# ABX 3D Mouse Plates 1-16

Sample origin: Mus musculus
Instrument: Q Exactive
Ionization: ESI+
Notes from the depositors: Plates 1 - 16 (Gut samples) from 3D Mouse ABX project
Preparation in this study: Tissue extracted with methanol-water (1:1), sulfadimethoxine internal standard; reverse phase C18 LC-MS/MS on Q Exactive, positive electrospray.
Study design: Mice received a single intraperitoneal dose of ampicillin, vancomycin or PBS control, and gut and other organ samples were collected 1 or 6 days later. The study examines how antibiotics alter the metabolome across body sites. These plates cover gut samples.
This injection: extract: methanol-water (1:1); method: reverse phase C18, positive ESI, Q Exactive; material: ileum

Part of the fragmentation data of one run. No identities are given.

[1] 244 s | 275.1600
93.070 -> 4
137.060 -> 43
139.823 -> 4
163.076 -> 24
175.075 -> 4
177.091 -> 100
189.092 -> 6
191.107 -> 15
257.153 -> 13

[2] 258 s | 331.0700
81.070 -> 2
209.100 -> 2
228.048 -> 100
229.051 -> 5
256.044 -> 4
274.053 -> 20
275.057 -> 2
315.049 -> 2

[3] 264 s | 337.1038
53.009 -> 5
145.028 -> 11
146.060 -> 9
177.055 -> 72
209.133 -> 9
227.142 -> 9
294.970 -> 6
318.366 -> 6
319.241 -> 12
337.105 -> 100

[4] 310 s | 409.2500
109.101 -> 76
119.085 -> 100

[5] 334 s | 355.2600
81.070 -> 8
93.070 -> 6
95.086 -> 6
101.060 -> 7
105.070 -> 8
109.101 -> 5
129.875 -> 6
131.086 -> 7
133.101 -> 10
135.117 -> 7
145.101 -> 8
173.133 -> 6
213.164 -> 6
245.153 -> 7
294.242 -> 12
308.900 -> 10
355.264 -> 100

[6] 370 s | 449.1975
136.931 -> 11
154.942 -> 41
172.952 -> 83
190.963 -> 27
192.957 -> 3
195.969 -> 2
210.968 -> 43
212.983 -> 2
228.979 -> 48
246.989 -> 7
313.205 -> 2
331.217 -> 3
393.170 -> 9
431.186 -> 13
449.198 -> 100

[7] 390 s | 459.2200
50.980 -> 5
57.070 -> 5
90.054 -> 5
136.931 -> 9
154.942 -> 42
172.953 -> 87
177.032 -> 5
190.963 -> 42
210.970 -> 10
212.987 -> 5
228.979 -> 9
424.434 -> 5
441.208 -> 41
459.216 -> 100

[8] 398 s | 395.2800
73.085 -> 6
123.044 -> 66
124.047 -> 32
124.924 -> 7
155.010 -> 8
351.182 -> 8
377.409 -> 9
395.280 -> 100

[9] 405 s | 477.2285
95.018 -> 4
136.931 -> 16
154.942 -> 50
172.952 -> 88
190.963 -> 33
210.968 -> 39
228.979 -> 45
246.987 -> 5
341.238 -> 5
345.832 -> 4
421.203 -> 16
459.212 -> 5
477.228 -> 100

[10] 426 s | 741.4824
83.935 -> 7
85.873 -> 6
116.082 -> 7
136.847 -> 7
142.025 -> 6
293.179 -> 28
311.189 -> 100
329.199 -> 12
357.061 -> 8
367.217 -> 37
413.223 -> 15
536.315 -> 8

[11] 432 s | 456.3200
55.935 -> 4
70.958 -> 2
71.885 -> 2
72.937 -> 3
90.948 -> 9
91.054 -> 2
95.086 -> 3
113.000 -> 2
116.963 -> 3
128.964 -> 2
138.984 -> 3
149.005 -> 3
150.983 -> 3
163.020 -> 2
165.000 -> 9
165.971 -> 5
166.978 -> 4
169.025 -> 3
176.182 -> 2
179.016 -> 3
183.982 -> 3
189.037 -> 3
192.994 -> 3
199.021 -> 3
227.053 -> 4
314.100 -> 3
316.256 -> 2
321.277 -> 59
322.280 -> 3
351.114 -> 2
382.168 -> 3
383.167 -> 42
456.321 -> 100

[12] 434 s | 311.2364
55.055 -> 7
57.034 -> 10
57.070 -> 8
67.055 -> 11
69.070 -> 17
71.086 -> 5
81.070 -> 16
83.086 -> 13
93.070 -> 9
95.086 -> 14
97.101 -> 10
107.086 -> 7
109.101 -> 8
121.101 -> 10
131.086 -> 5
135.117 -> 8
145.101 -> 5
149.132 -> 5
157.101 -> 5
159.081 -> 6
159.117 -> 5
169.101 -> 5
171.117 -> 7
181.101 -> 6
185.133 -> 5
195.117 -> 5
199.148 -> 5
209.133 -> 5
211.148 -> 7
213.164 -> 5
223.149 -> 6
227.179 -> 8
237.164 -> 5
251.180 -> 5
293.226 -> 39
311.233 -> 100

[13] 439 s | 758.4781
86.097 -> 3
184.073 -> 23
204.009 -> 4
216.009 -> 3
252.081 -> 5
328.148 -> 4
330.164 -> 14
331.172 -> 100
332.174 -> 13
344.143 -> 2
348.176 -> 3
363.163 -> 3
374.192 -> 5
404.202 -> 29
405.206 -> 4
496.248 -> 3

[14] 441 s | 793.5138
319.194 -> 87
320.198 -> 9
337.205 -> 100
338.209 -> 7
360.221 -> 3
393.232 -> 41
394.232 -> 3
439.238 -> 8

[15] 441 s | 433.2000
90.948 -> 5
113.000 -> 7
165.000 -> 8
166.980 -> 3
169.026 -> 21
172.989 -> 3
189.036 -> 5
201.038 -> 3
254.055 -> 3
280.842 -> 3
323.331 -> 3
357.152 -> 6
359.167 -> 100
360.171 -> 14
415.192 -> 6

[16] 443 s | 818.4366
62.982 -> 25
88.998 -> 22
162.908 -> 4
165.931 -> 5
323.195 -> 4
325.212 -> 100
326.215 -> 7
428.163 -> 12
457.168 -> 4
818.435 -> 8

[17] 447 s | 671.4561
317.179 -> 100
318.183 -> 10
319.195 -> 27
335.190 -> 19
337.205 -> 28
358.204 -> 2
393.233 -> 4

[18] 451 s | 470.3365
83.018 -> 2
89.935 -> 2
217.154 -> 2
217.220 -> 2
222.808 -> 2
234.143 -> 2
282.060 -> 2
321.276 -> 55
322.281 -> 4
470.337 -> 100

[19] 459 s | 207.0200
115.964 -> 100
116.972 -> 6
133.975 -> 38
156.991 -> 6
165.991 -> 6
184.002 -> 11

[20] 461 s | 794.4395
62.982 -> 13
64.935 -> 4
88.998 -> 70
184.073 -> 37
282.985 -> 5
301.211 -> 77
301.926 -> 6
310.699 -> 5
325.211 -> 100
404.162 -> 32
428.160 -> 9
639.050 -> 7
794.430 -> 25

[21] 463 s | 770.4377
59.049 -> 4
88.998 -> 42
91.928 -> 5
92.129 -> 3
112.059 -> 3
119.943 -> 3
137.183 -> 3
180.830 -> 3
184.073 -> 18
218.156 -> 3
249.952 -> 4
301.211 -> 100
302.214 -> 5
318.122 -> 3
319.195 -> 12
337.206 -> 6
393.231 -> 4
404.159 -> 33
415.235 -> 4
422.171 -> 13
433.166 -> 4
531.447 -> 3
543.176 -> 3
770.442 -> 28

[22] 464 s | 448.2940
69.070 -> 5
98.984 -> 35
100.940 -> 4
114.100 -> 5
143.024 -> 4
148.129 -> 5
155.011 -> 59
183.042 -> 100
195.065 -> 6
201.056 -> 5
223.097 -> 6
252.132 -> 7
299.235 -> 6
305.012 -> 5
367.804 -> 6
448.295 -> 33

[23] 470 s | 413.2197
131.000 -> 28
143.000 -> 23
145.016 -> 11
157.016 -> 30
166.985 -> 35
167.037 -> 21
169.016 -> 12
171.032 -> 14
174.990 -> 13
181.052 -> 29
183.031 -> 12
185.011 -> 14
185.047 -> 10
189.005 -> 51
195.068 -> 35
199.026 -> 9
203.022 -> 31
205.001 -> 12
217.037 -> 29
223.012 -> 8
223.100 -> 14
227.022 -> 12
231.016 -> 60
233.032 -> 13
235.100 -> 12
241.039 -> 14
245.032 -> 100
259.047 -> 77
273.064 -> 27
287.080 -> 22
315.111 -> 8
336.170 -> 12
338.184 -> 12
339.186 -> 10
356.196 -> 13
413.225 -> 88

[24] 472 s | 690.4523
55.935 -> 4
71.910 -> 4
129.971 -> 5
151.977 -> 6
165.972 -> 6
184.074 -> 17
239.976 -> 5
252.081 -> 6
256.076 -> 9
270.089 -> 5
282.083 -> 5
334.163 -> 26
335.167 -> 18
336.174 -> 100
337.181 -> 21
355.194 -> 16
410.215 -> 8
619.293 -> 4
681.158 -> 5

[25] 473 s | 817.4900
69.070 -> 3
184.074 -> 14
306.839 -> 4
379.282 -> 100
384.318 -> 3
389.173 -> 24
390.180 -> 4
445.199 -> 4
609.159 -> 3

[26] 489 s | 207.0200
115.964 -> 100
116.972 -> 6
133.975 -> 36
156.991 -> 5
165.991 -> 6
184.002 -> 10

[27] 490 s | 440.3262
158.034 -> 19
201.921 -> 2
258.007 -> 1
305.282 -> 8
321.210 -> 9
339.222 -> 24
380.419 -> 2
395.247 -> 2
436.652 -> 2
440.326 -> 100

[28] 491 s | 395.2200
116.972 -> 41
116.985 -> 25
131.000 -> 20
140.001 -> 8
143.000 -> 14
145.016 -> 21
153.021 -> 7
156.980 -> 6
157.016 -> 14
158.995 -> 29
159.032 -> 6
167.037 -> 11
169.052 -> 7
170.995 -> 15
173.011 -> 56
174.990 -> 76
177.006 -> 44
181.052 -> 17
185.011 -> 19
185.047 -> 7
187.027 -> 21
189.006 -> 81
191.021 -> 20
195.068 -> 13
199.026 -> 17
203.021 -> 22
209.084 -> 18
213.042 -> 7
217.037 -> 6
313.166 -> 36
331.178 -> 100
332.182 -> 9
349.189 -> 54
354.194 -> 10
367.199 -> 11
372.205 -> 6

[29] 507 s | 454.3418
172.050 -> 17
213.770 -> 2
262.946 -> 3
277.318 -> 2
305.282 -> 11
355.176 -> 3
411.113 -> 2
411.477 -> 2
454.342 -> 100

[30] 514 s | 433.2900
187.176 -> 2
188.108 -> 28
202.122 -> 3
203.118 -> 21
214.123 -> 10
216.140 -> 68
217.144 -> 3
222.158 -> 2
228.140 -> 2
231.149 -> 49
232.153 -> 2
256.169 -> 2
258.186 -> 9
317.165 -> 4
324.863 -> 2
333.160 -> 3
348.181 -> 1
349.191 -> 3
375.206 -> 29
376.213 -> 2
377.223 -> 22
384.934 -> 2
416.260 -> 7
417.257 -> 4
418.261 -> 3
433.285 -> 100

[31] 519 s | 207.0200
115.964 -> 100
116.972 -> 6
133.975 -> 39
156.991 -> 5
165.991 -> 6
184.002 -> 11

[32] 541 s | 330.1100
72.937 -> 12
80.868 -> 6
161.877 -> 7
166.979 -> 44
194.974 -> 100
202.910 -> 7
212.984 -> 46
217.990 -> 47
265.816 -> 7
265.888 -> 15
294.285 -> 8

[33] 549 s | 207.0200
113.964 -> 3
115.964 -> 100
116.972 -> 6
133.975 -> 37
156.991 -> 6
165.991 -> 6
184.002 -> 11

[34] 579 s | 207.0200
115.964 -> 100
116.972 -> 5
133.975 -> 38
156.991 -> 7
165.991 -> 7
184.002 -> 13

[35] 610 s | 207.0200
115.964 -> 100
116.972 -> 6
133.975 -> 44
148.086 -> 2
156.991 -> 7
165.113 -> 6
165.991 -> 6
184.002 -> 14

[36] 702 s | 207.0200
115.964 -> 100
116.973 -> 6
124.087 -> 2
133.975 -> 33
138.980 -> 2
142.975 -> 3
148.087 -> 3
156.991 -> 6
165.114 -> 4
165.991 -> 6
184.002 -> 11
